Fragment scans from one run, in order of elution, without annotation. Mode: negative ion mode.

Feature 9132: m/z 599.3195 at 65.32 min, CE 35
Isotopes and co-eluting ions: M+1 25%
223.1631, 25
241.0290, 256
283.2723, 999
315.1646, 311
419.3856, 345
581.1578, 42

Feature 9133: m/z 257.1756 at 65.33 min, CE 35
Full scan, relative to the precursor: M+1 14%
82.9641, 23
139.1114, 114
141.0574, 23
145.0693, 52
183.1741, 24
195.1746, 47
211.1198, 27
213.1848, 44
221.1126, 86
239.1752, 999
241.1645, 22

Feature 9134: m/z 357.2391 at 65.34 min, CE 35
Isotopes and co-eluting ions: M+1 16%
130.0390, 999
131.0562, 164
199.1793, 104
208.1784, 219
209.1472, 131
210.2458, 39
226.1526, 950
227.1071, 368
243.2594, 163
312.0920, 93
313.3206, 150
314.2353, 245
315.0219, 23
322.2971, 24
340.4141, 204
342.4059, 29

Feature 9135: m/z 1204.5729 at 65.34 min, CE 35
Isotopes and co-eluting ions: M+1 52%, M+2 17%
519.2287, 106
537.2199, 132
581.1973, 726
582.4690, 73
648.3762, 65
869.6633, 39
895.4452, 52
913.5067, 999
914.5643, 515
1072.4875, 51
1139.5502, 135
1142.7118, 46
1159.0194, 48
1160.6971, 201
1161.3807, 144
1174.8086, 30
1187.7961, 70
1188.5530, 41

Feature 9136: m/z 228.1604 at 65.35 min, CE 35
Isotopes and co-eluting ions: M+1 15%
129.9735, 999
184.1944, 65

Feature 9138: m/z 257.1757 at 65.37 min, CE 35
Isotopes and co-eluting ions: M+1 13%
82.9208, 24
115.0208, 20
139.0902, 100
141.0900, 35
145.0831, 67
193.1828, 20
195.1280, 46
213.1561, 37
221.1458, 73
239.1490, 999

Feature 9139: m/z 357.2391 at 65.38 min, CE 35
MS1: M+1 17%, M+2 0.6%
130.0927, 999
131.0296, 107
200.2528, 22
208.0481, 205
209.1175, 106
226.0735, 599
227.1491, 179
243.1521, 98
312.1556, 33
313.2401, 141
314.3703, 88
339.3201, 95
340.3329, 78
341.3666, 21

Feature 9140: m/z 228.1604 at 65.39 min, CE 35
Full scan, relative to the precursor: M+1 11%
130.0743, 999
184.1856, 83

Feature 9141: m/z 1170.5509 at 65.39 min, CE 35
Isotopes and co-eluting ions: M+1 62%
382.2420, 73
529.3445, 42
611.2656, 26
926.5077, 234
951.5068, 32
1041.4745, 999
1108.5103, 43
1126.5109, 39
1152.4430, 427

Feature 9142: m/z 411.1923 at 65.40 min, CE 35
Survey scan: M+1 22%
146.9824, 46
163.9593, 65
233.2359, 29
251.1952, 75
256.8340, 30
276.2510, 36
277.1197, 53
283.1291, 55
289.8166, 31
294.1754, 599
295.1628, 999
350.2506, 78
366.0323, 27
368.2607, 42
375.3422, 75
376.1092, 162
378.2989, 24
394.2028, 211

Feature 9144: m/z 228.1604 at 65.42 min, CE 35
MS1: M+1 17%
130.0062, 999
184.0869, 76

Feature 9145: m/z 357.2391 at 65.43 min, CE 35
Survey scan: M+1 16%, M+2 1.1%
129.9791, 999
131.0152, 220
164.2047, 29
182.2245, 45
199.2284, 72
208.2014, 254
209.1057, 118
226.0977, 806
227.1066, 304
243.2250, 114
244.3077, 28
296.2189, 31
312.2364, 99
313.3032, 211
314.3256, 141
339.2675, 72
340.3170, 145
341.2116, 49

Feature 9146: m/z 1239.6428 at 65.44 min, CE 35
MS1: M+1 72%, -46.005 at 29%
953.3438, 999
1061.7792, 248
1110.5845, 327
1197.0500, 484
1221.9697, 781

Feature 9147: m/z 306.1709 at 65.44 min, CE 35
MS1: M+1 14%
154.1312, 48
162.9085, 24
180.0871, 999
200.1370, 46
206.0250, 27
218.0910, 187
234.0016, 29
258.2419, 21
262.3224, 173
288.0667, 56

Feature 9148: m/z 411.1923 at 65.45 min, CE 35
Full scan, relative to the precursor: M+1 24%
164.1505, 42
165.0086, 48
202.0130, 32
251.3139, 69
263.2663, 22
276.3034, 165
277.1455, 124
294.1517, 599
295.1329, 999
350.3337, 21
368.1425, 62
374.2375, 38
376.2667, 110

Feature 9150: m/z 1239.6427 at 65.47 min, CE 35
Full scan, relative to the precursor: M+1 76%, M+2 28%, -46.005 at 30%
845.2715, 870
1176.7686, 738
1177.3875, 999

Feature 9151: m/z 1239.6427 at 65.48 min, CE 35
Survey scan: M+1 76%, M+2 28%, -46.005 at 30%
458.8578, 41
945.3265, 50
1063.8823, 100
1067.8259, 128
1075.8672, 129
1113.8928, 42
1153.6451, 110
1197.7183, 183
1205.6920, 70
1218.0554, 42
1222.6256, 76
1223.5243, 999

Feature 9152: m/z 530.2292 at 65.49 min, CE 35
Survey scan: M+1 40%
164.1104, 69
232.0006, 69
235.2163, 44
250.2408, 46
276.1652, 999
311.1871, 160
321.0908, 63
364.6966, 65
365.3500, 30
397.2928, 63
441.1251, 35
458.3022, 34
480.3385, 43
485.8461, 79
486.5588, 65
492.0851, 35
494.2690, 235
512.4064, 35

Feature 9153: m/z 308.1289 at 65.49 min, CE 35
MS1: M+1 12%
264.1047, 999

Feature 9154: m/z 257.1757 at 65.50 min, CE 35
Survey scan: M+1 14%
114.9452, 20
140.1336, 63
144.9557, 34
196.2177, 35
214.0320, 25
222.0705, 60
240.1789, 999

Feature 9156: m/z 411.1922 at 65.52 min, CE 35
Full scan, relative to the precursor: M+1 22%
115.9584, 30
164.0762, 41
202.1811, 29
246.2151, 37
250.1496, 56
263.1374, 66
276.1185, 140
294.1727, 999
349.3768, 30
367.3239, 46
375.2596, 24
393.3157, 37

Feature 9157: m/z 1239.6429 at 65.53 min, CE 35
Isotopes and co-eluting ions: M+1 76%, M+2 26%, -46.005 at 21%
660.3751, 150
1039.0134, 212
1165.7356, 245
1220.7278, 999

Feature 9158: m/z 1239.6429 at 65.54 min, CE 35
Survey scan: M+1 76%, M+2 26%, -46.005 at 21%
984.3251, 21
1032.3499, 54
1050.4824, 42
1058.4763, 106
1197.5874, 217
1205.4038, 50
1222.3844, 78
1223.5048, 999

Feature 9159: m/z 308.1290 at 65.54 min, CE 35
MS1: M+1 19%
264.1370, 999

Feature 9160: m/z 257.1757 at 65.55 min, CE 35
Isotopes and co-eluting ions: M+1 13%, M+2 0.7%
139.1516, 21
140.0675, 76
144.9836, 25
146.0413, 40
196.1746, 44
214.1300, 22
222.1520, 77
240.0911, 999

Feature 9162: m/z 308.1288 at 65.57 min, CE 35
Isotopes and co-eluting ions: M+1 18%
264.1089, 999

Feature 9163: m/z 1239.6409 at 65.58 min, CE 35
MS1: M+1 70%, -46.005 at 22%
861.3137, 128
952.5094, 29
1100.8817, 59
1161.7698, 94
1168.0730, 60
1177.6365, 31
1197.4989, 628
1209.9088, 110
1219.2323, 78
1222.1709, 56
1223.6658, 999

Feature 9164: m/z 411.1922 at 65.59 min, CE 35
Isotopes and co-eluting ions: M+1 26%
115.9806, 23
164.0757, 22
202.1242, 27
246.1791, 43
250.2185, 30
276.1170, 180
294.1947, 999
349.3809, 22
367.2625, 50
393.3260, 34

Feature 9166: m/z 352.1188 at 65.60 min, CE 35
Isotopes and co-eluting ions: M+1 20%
308.1183, 999
313.9560, 30
315.9605, 32
333.3353, 75
334.1485, 44

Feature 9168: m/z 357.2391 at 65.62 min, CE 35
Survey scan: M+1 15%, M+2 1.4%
130.0381, 999
164.1158, 21
182.0642, 70
199.2009, 115
201.1365, 20
208.1717, 352
226.1769, 972
243.2469, 114
299.2659, 28
311.1787, 66
312.2324, 21
313.2542, 282
321.0530, 23
339.3180, 203
341.2966, 34

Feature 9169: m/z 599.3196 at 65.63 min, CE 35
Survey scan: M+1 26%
222.9855, 28
241.0043, 341
242.0529, 30
283.3205, 999
284.2817, 198
315.0954, 406
316.2329, 35
419.3061, 590
420.4047, 99

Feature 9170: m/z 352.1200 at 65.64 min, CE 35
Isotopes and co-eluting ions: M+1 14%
308.2135, 999
316.0458, 57

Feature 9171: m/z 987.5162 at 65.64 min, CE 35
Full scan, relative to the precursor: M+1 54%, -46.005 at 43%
343.3185, 255
563.2188, 117
633.5310, 254
663.4131, 418
743.2958, 295
759.4467, 182
817.0961, 338
854.7008, 181
857.6820, 380
878.0570, 163
940.7365, 108
942.5513, 212
953.3411, 320
963.5109, 101
967.9818, 999
969.2253, 101
971.1843, 410
980.8630, 164

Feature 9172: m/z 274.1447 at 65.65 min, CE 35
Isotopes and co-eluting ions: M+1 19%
139.9988, 113
158.0337, 30
214.2153, 23
230.1968, 999

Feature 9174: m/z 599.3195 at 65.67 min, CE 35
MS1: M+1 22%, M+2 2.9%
241.0856, 320
283.2899, 999
315.1423, 293
419.3157, 402

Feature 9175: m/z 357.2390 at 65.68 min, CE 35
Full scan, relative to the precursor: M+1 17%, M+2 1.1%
130.0459, 999
164.1515, 37
182.1562, 28
199.1619, 102
208.1456, 330
226.1879, 975
243.2718, 96
295.2751, 26
311.2404, 64
313.3393, 234
318.9512, 24
321.1531, 28
339.3824, 208

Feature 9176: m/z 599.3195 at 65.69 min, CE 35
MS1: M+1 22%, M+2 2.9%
223.0343, 31
240.9940, 354
283.2937, 999
284.3013, 175
315.1431, 352
419.2696, 469
420.4955, 79
581.4018, 26

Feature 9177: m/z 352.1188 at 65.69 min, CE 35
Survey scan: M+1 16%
308.1859, 999
315.9147, 31
333.3325, 34

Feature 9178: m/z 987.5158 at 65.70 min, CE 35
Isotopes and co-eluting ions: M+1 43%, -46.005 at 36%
601.4244, 568
627.0563, 699
704.2188, 466
729.4434, 548
833.4286, 999
835.1725, 374
891.0126, 545
895.3507, 250
897.0732, 365
904.2271, 179
930.0699, 507
941.1477, 893
943.2557, 380
944.0625, 287
948.3425, 300
968.8521, 561
969.4924, 160

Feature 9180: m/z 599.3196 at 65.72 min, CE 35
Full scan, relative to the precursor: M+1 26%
223.0040, 111
241.0419, 766
290.3182, 33
315.1339, 999
333.1422, 39
419.2690, 992
437.2235, 43
537.3943, 30
553.0633, 38
563.5084, 25
581.2810, 82

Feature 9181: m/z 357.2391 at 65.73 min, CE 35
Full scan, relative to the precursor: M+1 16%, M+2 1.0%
129.9715, 999
164.1129, 27
199.1589, 74
208.1529, 329
226.1296, 864
243.1149, 119
295.2578, 31
311.1724, 46
313.3176, 231
339.2126, 164
341.3764, 21

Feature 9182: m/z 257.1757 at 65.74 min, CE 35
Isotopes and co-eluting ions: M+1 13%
82.9532, 24
115.0038, 22
139.1016, 97
141.0710, 22
144.9907, 61
221.1839, 63
239.1801, 999

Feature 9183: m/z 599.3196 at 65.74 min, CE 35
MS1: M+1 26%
223.1113, 37
241.1410, 382
242.0762, 21
283.3274, 999
315.1438, 432
316.1358, 39
419.3210, 440
420.4227, 90
581.6164, 22

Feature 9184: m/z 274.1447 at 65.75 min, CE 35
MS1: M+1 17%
140.0887, 91
158.0653, 32
201.0507, 23
214.1488, 26
230.1362, 999

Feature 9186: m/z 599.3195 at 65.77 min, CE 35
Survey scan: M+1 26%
223.1433, 36
241.0717, 259
283.2865, 999
315.1603, 319
419.3483, 419
437.4550, 20
581.2781, 20

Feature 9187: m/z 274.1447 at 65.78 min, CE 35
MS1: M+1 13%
139.9790, 94
158.1176, 38
214.1497, 40
230.1362, 999

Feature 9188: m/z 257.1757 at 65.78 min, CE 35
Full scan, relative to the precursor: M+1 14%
82.9696, 29
114.9922, 30
139.0424, 107
145.0311, 46
195.2141, 49
213.1067, 71
221.0450, 68
239.1766, 999
241.2191, 49

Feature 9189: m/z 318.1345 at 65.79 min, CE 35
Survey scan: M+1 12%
238.2392, 34
274.2410, 999
299.2360, 168
300.3249, 136

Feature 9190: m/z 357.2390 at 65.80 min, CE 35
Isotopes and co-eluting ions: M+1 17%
129.9791, 999
131.0497, 97
164.1971, 34
199.2472, 96
208.1597, 265
209.0793, 102
226.0894, 758
227.1646, 207
243.1838, 163
244.1824, 32
313.3370, 169
314.2823, 96
315.2276, 39
339.3015, 39
340.3066, 72

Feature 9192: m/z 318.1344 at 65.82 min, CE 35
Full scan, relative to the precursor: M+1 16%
274.1505, 999
299.3648, 117
300.3100, 94

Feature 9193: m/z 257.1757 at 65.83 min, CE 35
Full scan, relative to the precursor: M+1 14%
82.9247, 30
139.0634, 121
141.1636, 23
145.0167, 57
183.0660, 20
193.1333, 22
195.1654, 74
213.1111, 74
221.1941, 85
239.1760, 999
241.1406, 52

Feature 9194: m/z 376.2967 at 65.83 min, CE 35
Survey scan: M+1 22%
332.3845, 999

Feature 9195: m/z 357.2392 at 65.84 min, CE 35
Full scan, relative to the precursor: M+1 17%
129.9761, 999
131.1319, 170
164.1621, 40
181.9762, 38
199.1603, 73
200.1433, 21
208.0763, 332
209.1353, 88
226.0603, 896
227.1678, 259
243.1846, 121
244.1266, 47
312.2876, 24
313.2874, 193
314.3469, 111
339.3405, 68
340.2175, 52
341.1305, 23

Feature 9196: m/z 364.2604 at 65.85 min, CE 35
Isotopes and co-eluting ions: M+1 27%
110.0329, 71
137.0462, 44
154.0515, 941
227.2704, 486
275.3078, 98
285.1768, 22
302.3110, 999
322.7515, 37
328.1418, 52
329.1429, 31
346.3649, 84

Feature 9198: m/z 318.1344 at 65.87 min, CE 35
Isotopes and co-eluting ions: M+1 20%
274.1288, 999
300.3259, 114

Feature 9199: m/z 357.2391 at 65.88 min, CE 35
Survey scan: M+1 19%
130.0788, 999
131.0699, 113
164.1198, 24
182.1797, 23
199.2174, 110
200.1129, 29
208.0643, 386
209.0732, 86
226.1399, 972
227.0977, 258
243.1710, 192
244.1836, 50
313.2222, 256
314.3396, 107
322.1547, 26
339.4097, 63
340.3710, 71
341.2583, 29

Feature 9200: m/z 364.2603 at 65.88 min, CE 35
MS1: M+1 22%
135.9685, 26
137.0033, 39
154.0085, 644
182.9675, 25
227.1314, 386
266.1812, 28
302.2891, 999
318.1258, 23
320.2993, 371
328.0896, 27
329.1280, 24
346.3135, 69

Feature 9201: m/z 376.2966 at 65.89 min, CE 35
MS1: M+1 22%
332.3536, 999

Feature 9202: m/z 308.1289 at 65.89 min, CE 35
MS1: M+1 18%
264.2676, 191
265.1458, 999
291.2882, 51

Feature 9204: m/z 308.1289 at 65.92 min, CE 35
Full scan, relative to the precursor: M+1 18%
264.1093, 999

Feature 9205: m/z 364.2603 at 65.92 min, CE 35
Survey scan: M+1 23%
109.9641, 50
135.9995, 40
137.0598, 49
154.0093, 781
227.1745, 481
275.2658, 47
302.3124, 999
320.3139, 400
321.1773, 24
328.1424, 40
346.3295, 41
347.2486, 25

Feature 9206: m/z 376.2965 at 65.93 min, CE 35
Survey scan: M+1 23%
332.3742, 999

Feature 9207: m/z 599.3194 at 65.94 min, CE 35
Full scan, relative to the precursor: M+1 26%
223.1128, 94
241.0444, 730
242.0875, 198
243.1316, 81
301.0175, 48
315.0648, 661
316.1171, 277
317.1422, 77
333.1639, 51
419.2704, 350
420.3406, 999
421.4218, 165
539.4771, 42
554.9012, 66
556.3375, 39
564.5998, 43
565.6380, 34
582.6138, 67

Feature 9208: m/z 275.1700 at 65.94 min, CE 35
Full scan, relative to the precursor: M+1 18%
140.0312, 22
215.2025, 26
230.1939, 29
231.1925, 311
257.1502, 999
259.2422, 22

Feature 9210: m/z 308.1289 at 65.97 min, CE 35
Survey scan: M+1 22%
264.0960, 999

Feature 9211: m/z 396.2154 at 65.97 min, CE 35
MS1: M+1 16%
195.8629, 20
199.1942, 999
214.1511, 21
352.1532, 59
378.3726, 30

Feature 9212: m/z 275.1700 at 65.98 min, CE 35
215.1202, 22
230.0210, 23
231.1248, 291
257.1566, 999
259.2160, 32

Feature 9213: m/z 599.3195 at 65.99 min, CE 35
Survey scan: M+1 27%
223.1040, 72
241.1198, 308
242.1149, 105
242.9348, 36
283.3160, 468
284.2913, 999
315.1749, 377
316.1393, 167
317.1813, 44
333.2311, 21
419.2463, 208
420.3552, 490
421.4401, 47
555.2281, 32
583.3404, 34

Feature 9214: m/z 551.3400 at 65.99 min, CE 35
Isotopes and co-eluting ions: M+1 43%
209.2598, 138
226.1074, 45
227.0790, 150
324.3333, 999
325.2460, 95
340.1258, 46
402.3771, 58
415.9811, 97
455.0543, 45
465.3472, 48
471.0847, 65
482.8379, 80
483.8230, 43
489.2719, 55
505.0727, 78
506.6968, 83
515.1321, 158
533.3633, 158

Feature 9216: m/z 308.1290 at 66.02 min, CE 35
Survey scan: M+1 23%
264.0970, 999

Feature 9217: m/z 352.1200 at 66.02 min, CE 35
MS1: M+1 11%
308.2092, 999
316.0003, 49
333.0142, 20
334.2288, 31

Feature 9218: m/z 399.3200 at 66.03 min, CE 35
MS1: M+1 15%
127.1579, 21
142.9435, 22
145.0901, 999
307.1194, 29
310.3434, 78
341.1688, 27
343.1384, 26
353.2267, 33
355.3697, 58
363.1825, 71
364.1458, 498
381.2014, 225
381.9922, 29
393.2145, 27

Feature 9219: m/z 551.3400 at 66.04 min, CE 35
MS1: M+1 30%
183.1369, 152
208.1821, 73
209.1496, 233
225.1970, 39
227.1450, 128
297.3614, 49
324.2729, 999
325.3244, 46
340.1010, 77
363.8279, 86
394.3845, 123
410.4933, 48
411.3503, 45
437.5147, 50
505.2079, 183
507.3334, 211
515.0327, 151
533.3879, 283

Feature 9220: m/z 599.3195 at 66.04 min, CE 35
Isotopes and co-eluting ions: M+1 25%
222.9937, 35
241.0939, 373
242.0404, 98
283.3123, 553
284.2763, 999
315.1312, 293
316.1137, 195
316.9973, 73
419.3541, 250
420.3790, 565
421.2784, 62
438.4047, 22
557.4114, 33
583.0764, 21

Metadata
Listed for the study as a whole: food metagenome, blank sample
MS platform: LTQ-FT (Thermo Fisher Scientific)
Run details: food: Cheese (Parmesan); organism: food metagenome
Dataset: Untargeted metabolome analysis of foods using LC-MS (1)
Accession: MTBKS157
